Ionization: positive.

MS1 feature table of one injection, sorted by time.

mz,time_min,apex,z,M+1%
574.542,15.75,2.4e1,-,-
569.590,15.75,1.9e1,-,-
572.523,15.75,1.6e1,-,-
285.914,15.75,1.4e1,-,-
114.018,15.75,2.3e1,-,-
494.822,15.75,2.2e1,-,-
520.479,15.75,1.7e1,-,-
217.105,15.75,1.1e1,-,-
524.529,15.76,3.5e1,-,-
592.584,15.77,3.8e1,-,-
607.613,15.77,1.9e1,-,-
581.583,15.77,1.8e1,-,-
102.090,15.77,1.4e1,-,-
499.515,15.77,8.8e0,-,-
356.191,15.77,8.1e0,-,-
534.505,15.78,2.3e1,-,-
610.627,15.78,1.9e1,-,-
544.484,15.78,1.1e1,-,-
246.876,15.78,1.0e1,-,-
608.622,15.79,3.3e1,-,-
604.590,15.79,2.9e1,-,-
620.623,15.79,2.9e1,-,-
577.559,15.79,2.2e1,-,-
551.535,15.79,2.1e1,-,-
451.792,15.79,1.2e1,-,-
490.828,15.79,6.1e0,-,-
590.567,15.80,4.1e1,-,-
602.575,15.80,2.7e1,-,-
520.493,15.80,1.8e1,-,-
158.965,15.80,1.6e1,-,-
125.974,15.80,9.1e0,-,-
469.462,15.80,5.1e0,-,-
739.620,15.80,5.1e0,-,-
284.918,15.80,3.8e1,-,-
576.556,15.80,3.4e1,-,-
548.520,15.80,3.4e1,-,-
115.965,15.80,2.6e1,-,-
137.968,15.80,1.6e1,-,-
659.646,15.80,6.1e0,-,-
554.568,15.81,3.9e1,-,-
500.490,15.81,9.1e0,-,-
634.623,15.82,2.8e1,-,-
618.609,15.82,2.6e1,-,-
140.960,15.82,1.5e1,-,-
521.492,15.82,1.2e1,-,-
167.987,15.82,1.1e1,-,-
670.633,15.82,9.1e0,-,-
552.558,15.83,3.7e1,-,-
170.100,15.83,8.1e0,-,-
284.914,15.84,3.9e1,-,-
245.885,15.84,3.2e1,-,-
632.612,15.84,2.7e1,-,-
510.502,15.84,2.6e1,-,-
553.557,15.84,2.3e1,-,-
498.510,15.84,1.9e1,-,-
560.534,15.84,1.6e1,-,-
561.524,15.84,1.5e1,-,-
563.544,15.84,1.5e1,-,-
653.694,15.84,1.0e1,-,-
610.622,15.85,2.7e1,-,-
149.029,15.86,9.6e0,-,-
606.596,15.86,3.5e1,-,-
145.957,15.86,3.3e1,-,-
540.561,15.86,2.7e1,-,-
534.493,15.86,1.7e1,-,-
541.547,15.86,1.0e1,-,-
124.091,15.86,8.1e0,-,-
241.887,15.87,3.2e1,-,-
512.513,15.87,2.4e1,-,-
505.491,15.87,1.4e1,-,-
109.521,15.87,1.1e1,-,-
550.539,15.88,4.0e1,-,-
565.562,15.88,1.8e1,-,-
487.358,15.88,1.2e1,-,-
136.028,15.88,1.1e1,-,-
217.114,15.88,1.0e1,-,-
646.639,15.89,2.6e1,-,-
534.506,15.89,2.5e1,-,-
142.994,15.89,2.3e1,-,-
273.168,15.89,2.1e1,-,-
579.573,15.89,1.7e1,-,-
182.193,15.89,1.7e1,-,-
569.602,15.89,1.2e1,-,-
100.956,15.89,1.0e1,-,-
465.425,15.89,7.9e0,-,-
479.494,15.89,7.1e0,-,-
577.561,15.90,1.8e1,-,-
644.616,15.90,1.8e1,-,-
507.484,15.90,9.4e0,-,-
620.611,15.91,4.1e1,-,-
648.656,15.91,2.5e1,-,-
636.659,15.91,2.4e1,-,-
608.623,15.91,3.2e1,-,-
140.963,15.91,2.0e1,-,-
136.023,15.91,1.4e1,-,-
625.660,15.91,1.1e1,-,-
111.906,15.91,6.1e0,-,-
524.525,15.92,3.4e1,-,-
146.985,15.92,3.3e1,-,-
638.659,15.92,2.1e1,-,-
